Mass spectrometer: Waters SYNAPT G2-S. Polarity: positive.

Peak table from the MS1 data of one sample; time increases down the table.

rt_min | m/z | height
0.14 | 157.996 | 1.2e2
0.15 | 290.860 | 1.3e2
0.17 | 134.935 | 1.5e2
0.17 | 133.057 | 7.5e1
0.19 | 167.912 | 3.5e2
0.25 | 140.956 | 2.4e2
0.27 | 429.248 | 2.3e2
0.27 | 187.120 | 8.2e1
0.28 | 130.961 | 4.1e2
0.28 | 208.938 | 3.6e2
0.28 | 200.138 | 3.1e2
0.28 | 138.982 | 1.7e2
0.28 | 136.924 | 1.5e2
0.28 | 284.234 | 1.4e2
0.30 | 201.881 | 2.7e2
0.30 | 182.129 | 9.1e1
0.32 | 219.052 | 1.7e2
0.32 | 213.884 | 1.5e2
0.34 | 112.965 | 1.7e2
0.36 | 176.980 | 1.1e2
0.37 | 297.872 | 7.5e1
0.39 | 140.961 | 2.0e2
0.39 | 284.294 | 1.7e2
0.39 | 312.327 | 1.6e2
0.39 | 234.862 | 1.4e2
0.39 | 124.969 | 1.1e2
0.39 | 110.001 | 8.3e1
0.41 | 307.860 | 3.0e2
0.41 | 55.927 | 1.3e2
0.43 | 170.090 | 1.9e2
0.43 | 101.932 | 1.5e2
0.43 | 173.926 | 1.5e2
0.43 | 89.064 | 7.1e1
0.47 | 236.934 | 2.6e2
0.47 | 245.888 | 1.7e2
0.47 | 209.975 | 1.5e2
0.47 | 133.921 | 1.1e2
0.49 | 209.921 | 2.3e2
0.49 | 269.912 | 2.3e2
0.49 | 181.102 | 2.2e2
